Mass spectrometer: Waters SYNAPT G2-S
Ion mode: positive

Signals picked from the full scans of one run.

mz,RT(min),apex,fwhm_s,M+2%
408.212,6.90,4.7e3,4,-
809.408,6.90,4.4e3,5,-
727.427,6.90,4.4e3,4,-
683.401,6.90,3.8e3,4,-
449.230,6.90,3.5e3,5,-
677.330,6.90,3.4e3,5,-
771.453,6.90,3.4e3,4,-
471.774,6.92,2.8e4,4,-
493.787,6.92,2.7e4,4,-
515.800,6.92,2.6e4,4,-
474.251,6.92,2.2e4,4,-
537.813,6.92,2.1e4,6,-
496.265,6.92,2.1e4,4,-
518.277,6.92,2.0e4,4,-
452.239,6.92,1.9e4,5,-
540.291,6.92,1.8e4,4,-
449.761,6.92,1.8e4,5,-
559.826,6.92,1.8e4,4,-
876.532,6.92,1.5e4,5,-
581.840,6.92,1.3e4,4,-
491.309,6.92,1.2e4,4,-
881.487,6.92,1.2e4,4,14
513.322,6.92,1.1e4,4,-
562.304,6.92,1.1e4,6,-
584.317,6.92,9.2e3,4,-
920.557,6.92,8.7e3,4,-
535.335,6.92,8.7e3,5,-
603.853,6.92,8.4e3,4,-
469.296,6.92,7.8e3,5,-
557.348,6.92,7.5e3,5,-
925.514,6.92,6.9e3,4,-
606.330,6.92,6.5e3,4,-
579.362,6.92,5.3e3,4,-
969.541,6.92,4.7e3,4,-
964.585,6.92,4.7e3,4,-
625.865,6.92,4.6e3,5,-
482.796,6.92,4.5e3,5,-
926.517,6.92,4.5e3,4,-
504.809,6.92,4.3e3,4,-
447.283,6.92,4.1e3,5,-
103.956,6.92,4.0e3,112,-
526.822,6.92,3.8e3,4,-
601.375,6.92,3.7e3,4,-
529.300,6.92,3.6e3,5,-
485.274,6.92,3.6e3,5,-
507.288,6.92,3.5e3,7,-
628.344,6.92,3.3e3,4,-
258.279,6.95,8.3e3,3,-
241.178,6.97,1.5e4,3,-
244.227,6.97,5.1e3,3,-
144.983,7.00,1.1e4,113,-
374.975,7.04,5.9e3,5,-
376.974,7.04,4.0e3,5,-
146.981,7.09,4.7e3,99,-
200.201,7.14,9.8e3,3,-
319.041,7.19,4.0e4,4,17
116.053,7.19,1.8e4,4,-
335.015,7.19,1.6e4,3,-
615.092,7.19,1.2e4,3,38
444.076,7.19,7.7e3,3,-
148.025,7.19,4.6e3,3,-
337.011,7.19,4.0e3,3,-
229.014,7.19,3.8e3,3,-
297.059,7.19,3.4e3,3,-
655.032,7.20,5.3e4,18,-
659.026,7.20,1.3e4,18,16
509.003,7.20,4.2e3,18,-
284.332,7.34,9.8e3,4,-
390.953,7.43,5.9e3,5,-
392.950,7.43,4.4e3,8,-
313.236,7.43,3.4e3,5,-
385.179,7.47,4.1e3,112,-
421.233,7.49,3.0e4,4,-
399.251,7.49,2.9e4,3,-
337.110,7.49,4.8e3,4,-
633.871,7.51,1.7e4,4,-
449.288,7.51,1.4e4,3,-
636.349,7.51,1.3e4,4,-
655.884,7.51,1.3e4,4,-
658.362,7.51,9.4e3,4,-
493.314,7.51,9.4e3,3,-
631.393,7.51,7.5e3,5,-
677.898,7.51,7.4e3,4,-
680.374,7.51,6.0e3,4,-
653.406,7.51,5.9e3,4,-
699.910,7.51,4.3e3,6,-
675.419,7.51,3.8e3,4,-
532.386,7.51,3.4e3,4,-
567.831,7.52,4.3e4,4,-
589.845,7.52,4.0e4,4,-
570.309,7.52,3.1e4,4,-
611.857,7.52,2.7e4,5,-
592.322,7.52,2.6e4,4,-
614.335,7.52,2.0e4,5,-
565.354,7.52,1.9e4,4,-
587.367,7.52,1.7e4,4,-
609.380,7.52,1.2e4,5,-
1073.602,7.52,6.3e3,5,-
559.317,7.52,5.3e3,4,-
578.296,7.52,5.2e3,5,-
581.332,7.52,5.0e3,4,-
578.854,7.52,4.7e3,4,-
556.841,7.52,4.5e3,5,-
600.308,7.52,4.4e3,4,-
622.321,7.52,4.0e3,4,-
1117.629,7.52,3.8e3,5,-
597.833,7.52,3.3e3,4,-
567.303,7.52,3.3e3,5,-
523.805,7.54,5.7e4,5,-
545.818,7.54,5.3e4,5,-
501.792,7.54,4.5e4,5,-
526.283,7.54,4.4e4,4,-
548.296,7.54,3.8e4,5,-
504.270,7.54,3.5e4,6,-
985.550,7.54,2.4e4,5,19
543.341,7.54,2.2e4,5,-
521.328,7.54,2.0e4,5,-
1029.577,7.54,1.5e4,4,22
1024.621,7.54,1.4e4,4,23
499.314,7.54,1.2e4,5,-
105.070,7.54,7.9e3,5,-
1068.648,7.54,7.0e3,5,23
457.766,7.54,6.9e3,5,-
523.275,7.54,6.4e3,4,-
556.283,7.54,6.2e3,5,-
534.270,7.54,6.0e3,5,-
537.305,7.54,5.7e3,5,-
512.814,7.54,5.2e3,4,-
534.827,7.54,5.0e3,5,-
515.292,7.54,4.8e3,5,-
512.257,7.54,4.2e3,5,-
1001.526,7.54,4.0e3,5,-
420.188,7.54,3.9e3,52,-
531.791,7.54,3.9e3,4,-
553.806,7.54,3.8e3,5,-
925.518,7.54,3.5e3,4,-
897.498,7.56,7.7e4,4,15
853.471,7.56,7.5e4,5,15
892.542,7.56,6.0e4,4,16
848.516,7.56,5.6e4,5,15
941.524,7.56,4.8e4,5,18
936.568,7.56,4.8e4,5,18
482.257,7.56,2.6e4,5,-
479.779,7.56,2.4e4,6,-
980.595,7.56,2.3e4,5,22
869.446,7.56,9.5e3,5,28
913.472,7.56,9.1e3,4,25
479.248,7.56,7.6e3,4,-
957.498,7.56,7.4e3,5,-
460.243,7.56,7.4e3,5,-
875.515,7.56,6.7e3,4,-
831.489,7.56,5.7e3,5,-
919.541,7.56,4.6e3,5,-
435.221,7.56,4.4e3,5,-
881.488,7.56,3.5e3,5,-
837.460,7.56,3.3e3,14,-
809.445,7.58,8.4e4,5,14
765.419,7.58,8.3e4,4,11
760.463,7.58,7.5e4,4,12
804.490,7.58,7.2e4,5,12
721.393,7.58,6.1e4,5,11
825.418,7.58,1.2e4,5,22
781.393,7.58,1.2e4,5,20
457.235,7.58,8.0e3,6,-
787.464,7.58,7.0e3,5,21
743.436,7.58,6.9e3,4,16
413.209,7.58,5.3e3,5,-
301.141,7.58,5.1e3,5,-
391.195,7.58,4.8e3,4,-
699.411,7.58,4.6e3,5,-
716.437,7.59,5.8e4,5,10
677.367,7.59,5.6e4,5,10
672.411,7.59,5.1e4,4,11
633.340,7.59,4.6e4,5,10
589.314,7.59,3.4e4,5,9
628.385,7.59,3.1e4,5,9
545.288,7.59,1.7e4,7,-
501.262,7.59,1.4e4,7,-
584.358,7.59,1.4e4,5,-
737.366,7.59,8.0e3,5,-
693.341,7.59,5.1e3,5,-
655.384,7.59,4.5e3,5,-
649.314,7.59,3.6e3,4,-
540.332,7.61,1.1e4,5,-
461.215,7.63,6.2e3,51,-
415.304,7.73,5.7e3,4,-
459.330,7.73,4.7e3,4,-
371.277,7.73,3.6e3,4,-
451.194,7.73,3.4e3,40,-
460.800,7.75,4.0e3,5,-
463.278,7.75,3.9e3,6,-
485.291,7.75,3.4e3,5,-
771.488,7.76,9.7e3,6,-
766.532,7.76,8.8e3,6,-
815.514,7.76,8.6e3,5,-
810.558,7.76,8.4e3,5,-
854.586,7.76,5.2e3,5,-
859.539,7.76,3.8e3,6,-
358.981,7.79,7.3e5,5,60
362.975,7.79,5.7e4,5,6
